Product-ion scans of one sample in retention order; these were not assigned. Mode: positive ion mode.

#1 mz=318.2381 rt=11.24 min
135.9205 : 3
142.1164 : 3
155.1019 : 6
183.1705 : 7
187.1439 : 5
199.1290 : 3
203.1035 : 3
203.1742 : 4
212.1946 : 4
215.1737 : 3
215.8614 : 5
219.1708 : 15
221.1853 : 3
226.2131 : 5
254.2457 : 4
255.1553 : 6
255.2291 : 33
256.2617 : 100
257.2655 : 21
261.1270 : 10
303.1398 : 10
315.1760 : 28
315.2148 : 4
316.1787 : 7
316.3007 : 3
318.2400 : 44

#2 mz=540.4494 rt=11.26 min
133.0805 : 100
134.0833 : 9
177.1076 : 97
178.1123 : 8
194.1117 : 10
195.1193 : 7
206.1105 : 6
208.1274 : 7
210.1059 : 23
220.1273 : 6
221.1353 : 13
239.1461 : 20
247.2389 : 7
254.2797 : 5
256.2614 : 94
257.2641 : 22
280.2620 : 8
282.2772 : 46
283.1737 : 25
283.2627 : 20
284.2921 : 11
311.2936 : 10
318.2392 : 18
327.2005 : 78
328.2036 : 18
336.2500 : 10
350.2287 : 6
353.2648 : 6
357.1458 : 9
366.2606 : 7
536.3320 : 6
536.5798 : 7
537.2548 : 16
537.3304 : 8
537.5812 : 13
538.5930 : 8

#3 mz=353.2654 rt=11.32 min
135.1111 : 10
180.0947 : 16
184.9807 : 9
192.0932 : 10
194.1114 : 100
195.1138 : 8
198.9981 : 13
204.0837 : 9
206.1107 : 22
208.1266 : 9
210.1061 : 13
220.1270 : 22
222.1058 : 26
224.1215 : 8
234.1065 : 22
234.1422 : 8
236.1226 : 74
246.1436 : 9
248.1232 : 45
250.1378 : 10
254.2805 : 11
256.2611 : 9
262.1400 : 14
270.2399 : 10
276.1553 : 19
290.1705 : 11
295.2734 : 9
304.1861 : 14
304.2797 : 12
308.2185 : 17
310.1698 : 22
310.3099 : 8
349.1821 : 9
350.1852 : 12
350.2281 : 28
351.2332 : 10

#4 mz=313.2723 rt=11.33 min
121.0971 : 19
124.1059 : 14
133.0947 : 21
135.1108 : 20
137.0906 : 19
139.1071 : 23
147.1118 : 34
149.0914 : 31
149.1283 : 18
151.1087 : 15
151.1431 : 13
155.1027 : 28
156.9982 : 14
157.0964 : 18
159.1120 : 27
163.1061 : 19
165.1239 : 24
167.1390 : 16
169.1175 : 21
172.1281 : 21
175.1443 : 18
177.1586 : 16
179.1392 : 39
197.1108 : 13
207.1700 : 13
212.1964 : 14
219.1718 : 28
247.2023 : 69
248.2076 : 18
255.1547 : 14
255.2296 : 63
256.2615 : 100
265.2107 : 13
268.2617 : 19
268.2967 : 26
293.2096 : 21

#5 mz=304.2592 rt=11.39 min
161.1287 : 4
212.2341 : 100
213.2369 : 21
255.1531 : 3
301.1606 : 7
302.1634 : 4
302.2653 : 24
304.2604 : 4

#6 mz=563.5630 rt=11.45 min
149.1277 : 3
247.2394 : 27
248.2427 : 5
265.2507 : 29
266.2543 : 5
282.2775 : 100
283.2809 : 19
284.2914 : 4
561.3981 : 7

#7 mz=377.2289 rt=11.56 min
156.1334 : 100
157.1361 : 7
190.0824 : 4
190.1542 : 4
194.1107 : 4
208.1261 : 4
210.1075 : 4
255.2294 : 4
282.3129 : 5
284.2640 : 4
316.2244 : 4
318.2385 : 9
332.2187 : 18
333.2224 : 6
334.2328 : 7
336.2497 : 10
373.2199 : 7
374.2209 : 3
374.3767 : 10
375.2356 : 15
375.2898 : 3

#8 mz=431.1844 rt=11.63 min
138.9820 : 4
156.1331 : 5
179.1234 : 9
210.0885 : 20
211.0946 : 4
211.1194 : 5
243.0695 : 39
244.0757 : 10
245.0660 : 4
268.1911 : 4
311.2928 : 19
312.2979 : 4
367.2393 : 9
368.2425 : 3
427.3046 : 9
427.3383 : 3
428.3079 : 6
429.3200 : 100
431.1845 : 42

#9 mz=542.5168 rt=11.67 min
283.2614 : 100
284.2649 : 19
542.5162 : 7

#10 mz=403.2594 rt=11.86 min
149.0187 : 6
156.1345 : 9
170.1860 : 5
179.1238 : 9
210.1061 : 4
230.1348 : 6
232.0884 : 3
243.0693 : 14
244.0735 : 5
245.0653 : 7
283.2614 : 54
284.2654 : 11
286.1994 : 41
287.2029 : 8
296.2940 : 4
311.2930 : 54
312.2965 : 15
313.2974 : 3
316.2230 : 3
318.2396 : 5
352.6785 : 3
359.1454 : 3
367.2832 : 4
399.2114 : 32
399.2717 : 7
399.3084 : 100
400.2149 : 35
400.3122 : 65
401.2091 : 17
401.2518 : 5
401.2881 : 16
401.3144 : 12
403.2593 : 51

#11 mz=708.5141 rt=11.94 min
311.2929 : 4
318.2396 : 7
357.1465 : 7
358.9799 : 4
366.2614 : 4
399.2126 : 6
415.0429 : 4
495.2682 : 35
496.2709 : 13
551.3315 : 91
552.3342 : 37
553.3381 : 6
607.3943 : 100
608.3978 : 41
609.4005 : 9
663.4575 : 37
664.4615 : 18
665.4636 : 4
669.4655 : 4
687.4753 : 4

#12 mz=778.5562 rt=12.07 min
116.1017 : 100
117.1047 : 11
122.0913 : 41
154.1177 : 4
177.1078 : 4
194.1116 : 9
220.1279 : 4
236.1221 : 4
277.2169 : 4
283.2599 : 4
302.2456 : 4
318.2392 : 24
319.2430 : 4
334.2335 : 5
336.2489 : 9
350.2289 : 6
350.2662 : 4
352.2474 : 4
355.1526 : 6
357.1472 : 23
358.1504 : 5
364.2476 : 8
365.2539 : 4
366.2625 : 14
382.2560 : 4
399.2121 : 73
400.2148 : 23
401.2105 : 8
495.2704 : 11
551.3317 : 20
552.3372 : 5
607.3959 : 25
608.3974 : 13
663.4579 : 14
664.4589 : 7
775.5212 : 5

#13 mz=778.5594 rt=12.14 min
116.1021 : 100
117.1056 : 11
122.0916 : 60
171.1437 : 8
177.1084 : 11
182.9706 : 9
194.1106 : 11
220.1265 : 8
263.2348 : 9
277.2152 : 8
296.2570 : 10
302.2454 : 16
318.2396 : 35
319.2426 : 9
334.2327 : 10
336.2475 : 8
341.3033 : 12
346.2353 : 10
350.2299 : 8
357.1467 : 30
358.1493 : 7
359.1415 : 7
364.2468 : 9
366.2591 : 11
381.3004 : 6
382.2544 : 8
399.2121 : 85
400.2156 : 22
401.2108 : 9
495.2672 : 7
551.3300 : 37
552.3337 : 11
607.3943 : 34
608.3951 : 17
663.4570 : 17
775.5266 : 9

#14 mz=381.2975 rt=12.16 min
144.1333 : 100
145.1364 : 9
156.1333 : 4
190.0820 : 9
190.1557 : 5
194.1112 : 9
256.2615 : 14
282.3146 : 3
318.2398 : 6
324.3251 : 9
332.2193 : 20
333.2221 : 5
334.2336 : 5
336.2506 : 38
337.2546 : 7
378.2242 : 6
379.1942 : 3

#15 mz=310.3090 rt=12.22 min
114.0862 : 8
121.0961 : 50
123.1118 : 14
125.0906 : 23
128.1016 : 20
135.1119 : 65
139.1061 : 27
142.1177 : 13
147.1119 : 9
149.0910 : 11
149.1276 : 50
150.1304 : 8
153.1223 : 15
156.1336 : 9
159.1119 : 9
163.1436 : 33
165.1233 : 9
167.1376 : 8
177.1597 : 14
179.1392 : 9
181.1546 : 11
191.1752 : 11
198.2182 : 8
212.2337 : 15
219.2061 : 11
226.2495 : 19
247.2033 : 32
251.2346 : 8
256.2613 : 8
266.2823 : 19
268.2982 : 100
269.3008 : 27
270.2772 : 18
292.2973 : 14
293.2821 : 18
310.3094 : 36

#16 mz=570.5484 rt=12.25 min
277.1760 : 3
283.2616 : 100
284.2649 : 18
284.2928 : 4
311.2935 : 56
312.2964 : 13
570.5493 : 13

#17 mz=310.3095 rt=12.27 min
111.0758 : 10
121.0966 : 54
123.1116 : 21
125.0912 : 16
128.1016 : 12
135.1114 : 49
139.1071 : 13
145.0964 : 12
147.1128 : 13
149.0910 : 20
149.1275 : 50
153.1223 : 15
155.1023 : 10
156.1338 : 15
159.1129 : 13
163.1436 : 18
165.1227 : 18
169.1184 : 13
179.1388 : 11
195.1326 : 14
200.1976 : 11
247.2025 : 53
248.2068 : 10
256.2615 : 67
257.2647 : 11
266.2849 : 13
268.2981 : 100
269.3024 : 18
270.2779 : 24
275.2000 : 12
275.2711 : 16
277.2133 : 12
292.2974 : 22
293.2811 : 11
308.2938 : 11
310.3093 : 29

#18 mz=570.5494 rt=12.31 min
277.1761 : 3
283.2615 : 100
284.2649 : 21
284.2925 : 4
311.2933 : 60
312.2964 : 14
570.5493 : 13

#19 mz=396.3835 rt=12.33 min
156.1334 : 20
158.1492 : 100
159.1525 : 9
243.0696 : 4
256.2612 : 58
257.2646 : 10
311.2932 : 7
357.1469 : 3
393.2104 : 11
396.3844 : 30

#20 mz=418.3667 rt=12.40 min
116.0477 : 10
128.1377 : 1
156.1334 : 2
172.1111 : 25
173.1132 : 2
174.1079 : 1
184.0236 : 1
184.1653 : 8
211.9584 : 1
220.1277 : 2
229.9695 : 3
231.9682 : 2
239.9654 : 5
241.9638 : 3
256.2607 : 1
270.2394 : 1
283.2616 : 1
318.2390 : 1
332.2191 : 1
334.2334 : 1
336.2476 : 1
341.2661 : 3
352.6767 : 1
357.1470 : 6
364.2477 : 1
380.4253 : 3
414.3287 : 5
415.0440 : 2
415.2324 : 2
415.2683 : 2
415.3043 : 12
415.3279 : 4
415.4086 : 3
416.3073 : 3
416.4238 : 2
418.3667 : 100

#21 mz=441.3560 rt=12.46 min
133.0810 : 1
156.1339 : 1
158.1493 : 5
159.1525 : 1
175.1194 : 1
184.1653 : 4
185.1678 : 1
198.1819 : 1
199.1662 : 1
200.1618 : 1
200.1970 : 3
202.1763 : 1
227.1979 : 1
239.1456 : 1
242.2088 : 8
243.2118 : 1
244.2616 : 1
260.2203 : 1
270.2411 : 11
271.2447 : 2
275.1079 : 1
298.2727 : 2
336.2494 : 1
357.1465 : 4
358.1487 : 1
382.2559 : 1
396.3842 : 7
397.3884 : 2
437.2371 : 1
437.4575 : 1
438.2409 : 2
438.4681 : 2
439.2393 : 1
439.3414 : 2
439.4711 : 1
441.3566 : 100

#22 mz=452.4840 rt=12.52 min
156.1333 : 1
198.1816 : 2
212.2337 : 5
213.2373 : 1
256.2612 : 6
257.2648 : 1
320.2555 : 1
449.2015 : 2
449.2841 : 1
450.4681 : 3
452.4841 : 100

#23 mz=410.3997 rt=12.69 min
116.0475 : 3
156.1336 : 13
172.1112 : 11
172.1652 : 100
173.1685 : 9
174.1445 : 5
239.9654 : 3
256.2609 : 4
318.2393 : 4
407.1884 : 4
410.4003 : 15

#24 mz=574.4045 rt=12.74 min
116.1021 : 17
122.0919 : 12
133.0804 : 24
165.0877 : 6
177.1078 : 9
195.1176 : 16
210.1072 : 6
215.1234 : 6
227.1983 : 5
247.2029 : 11
279.2320 : 6
280.2605 : 6
283.2620 : 51
284.2661 : 13
291.2299 : 16
311.2935 : 27
312.2964 : 13
318.2402 : 12
341.2655 : 9
347.1766 : 14
348.1804 : 6
371.2286 : 6
403.2384 : 8
418.3675 : 13
526.4974 : 8
527.4995 : 6
528.5123 : 12
529.5206 : 6
570.4055 : 6
570.5956 : 7
571.4218 : 100
571.4659 : 15
572.4245 : 34
572.4700 : 18
572.5449 : 6
574.4059 : 23

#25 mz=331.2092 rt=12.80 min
119.0814 : 1
121.0967 : 1
151.1079 : 1
163.1427 : 1
179.1385 : 1
217.8820 : 1
220.1282 : 1
229.1017 : 2
240.2654 : 4
241.2677 : 1
273.1298 : 1
273.1653 : 1
327.3819 : 1
329.1564 : 1
329.1925 : 10
329.2297 : 4
331.2087 : 100

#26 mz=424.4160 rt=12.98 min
130.1534 : 15
133.0804 : 5
156.1338 : 24
161.1023 : 6
170.0065 : 5
177.1068 : 5
184.0225 : 9
184.1660 : 12
186.1808 : 100
186.2180 : 5
187.1845 : 6
220.1287 : 5
239.1472 : 6
256.2617 : 42
257.2647 : 9
301.1393 : 6
309.2791 : 4
311.2945 : 5
315.1192 : 9
318.2377 : 10
320.2543 : 13
336.2498 : 4
341.2672 : 9
366.2611 : 6
376.3954 : 5
380.4278 : 4
421.2064 : 31
421.2446 : 11
422.2073 : 5
422.3265 : 5
422.3835 : 4
422.4378 : 9
424.4176 : 15

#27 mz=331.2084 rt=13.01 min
220.1285 : 1
229.1011 : 1
240.2659 : 4
241.2685 : 1
273.1283 : 1
273.1657 : 1
327.3802 : 2
329.1566 : 1
329.1926 : 10
329.2287 : 4
331.2085 : 100

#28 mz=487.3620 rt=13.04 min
210.1063 : 2
254.2826 : 1
318.2408 : 1
483.3664 : 2
483.5161 : 3
484.3715 : 1
484.5120 : 3
485.2389 : 1
485.3093 : 1
485.3478 : 4
485.3826 : 8
485.5151 : 1
487.3626 : 100

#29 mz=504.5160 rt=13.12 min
239.2341 : 7
256.2612 : 8
266.2823 : 18
267.2857 : 3
268.2978 : 100
269.3014 : 17
504.5161 : 5

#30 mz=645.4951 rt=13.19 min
133.0803 : 1
177.1079 : 1
194.1113 : 1
220.1283 : 1
283.2613 : 1
311.2927 : 1
318.2393 : 1
517.3730 : 1
561.4012 : 1
562.4041 : 1
643.4763 : 1
645.4948 : 100

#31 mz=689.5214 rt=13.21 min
133.0806 : 2
177.1074 : 2
205.1041 : 1
220.1284 : 1
221.1353 : 1
255.2294 : 1
273.1682 : 1
283.2607 : 1
318.2396 : 2
320.2559 : 1
364.2469 : 1
366.2621 : 2
399.2118 : 4
400.2144 : 1
473.3423 : 1
503.3061 : 1
506.5325 : 1
526.2333 : 6
527.2410 : 2
528.2318 : 1
561.4017 : 5
562.4033 : 2
563.4026 : 1
601.4669 : 1
605.4271 : 2
606.4280 : 2
685.3073 : 1
685.4409 : 4
685.5641 : 1
686.4441 : 4
686.4969 : 1
686.9570 : 1
687.4508 : 1
687.4918 : 2
687.5557 : 1
689.5211 : 100

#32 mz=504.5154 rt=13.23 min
239.2341 : 8
256.2612 : 10
266.2823 : 33
267.2858 : 6
268.2978 : 100
269.3014 : 17
504.5160 : 10

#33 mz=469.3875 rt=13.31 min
116.0483 : 1
122.0914 : 1
130.1532 : 1
133.0808 : 1
156.1331 : 1
172.1110 : 11
173.1146 : 1
174.1065 : 1
177.1084 : 1
218.0261 : 1
227.1980 : 1
268.0237 : 1
268.2254 : 1
270.0204 : 1
270.2416 : 3
271.2452 : 1
283.1735 : 1
286.0333 : 1
318.2416 : 1
320.2560 : 1
336.2498 : 1
366.2604 : 1
466.4995 : 4
466.5362 : 1
467.3746 : 2
467.4081 : 1
467.5029 : 1
467.5421 : 1
469.3882 : 100

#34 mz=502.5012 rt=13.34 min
239.2340 : 8
256.2613 : 10
264.2666 : 5
266.2823 : 29
267.2857 : 5
268.2979 : 100
269.3015 : 10

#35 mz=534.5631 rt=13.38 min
256.2614 : 3
268.2984 : 5
296.3296 : 40
297.3331 : 11
531.3895 : 100
532.3927 : 38
534.5638 : 73

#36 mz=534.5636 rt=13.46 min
239.2340 : 3
268.2978 : 7
296.3294 : 47
297.3330 : 10
531.3890 : 100
532.3926 : 34
534.5634 : 74

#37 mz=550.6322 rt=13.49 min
239.2331 : 3
268.2978 : 26
269.3018 : 6
506.5316 : 73
507.5349 : 26
508.5391 : 4
546.4092 : 4
547.3798 : 10
548.3857 : 5
550.6311 : 100

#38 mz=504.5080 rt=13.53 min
239.2341 : 10
256.2613 : 12
266.2823 : 61
267.2858 : 12
268.2980 : 100
269.3016 : 18
501.3785 : 6

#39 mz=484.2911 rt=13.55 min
177.1080 : 3
256.2616 : 9
480.5157 : 100
481.3885 : 6
481.5194 : 84
482.5228 : 19
484.2904 : 9

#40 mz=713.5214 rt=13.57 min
133.0809 : 1
172.1113 : 2
177.1085 : 1
227.1974 : 5
228.2010 : 4
239.9666 : 2
334.2357 : 1
358.9789 : 20
359.9810 : 3
360.9776 : 13
361.9794 : 1
362.9728 : 1
366.2619 : 2
399.2105 : 4
415.0428 : 25
416.0448 : 6
417.0409 : 16
418.0426 : 3
419.0399 : 2
503.3093 : 1
709.4652 : 3
710.4594 : 4
711.4324 : 37
711.5660 : 1
713.5209 : 100

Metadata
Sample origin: Aspergillus oryzae
Instrument: impact II
Medium: AF6
Strain: RIB40
Dataset: Aspergillus oryzae RIB40 in different media
MassIVE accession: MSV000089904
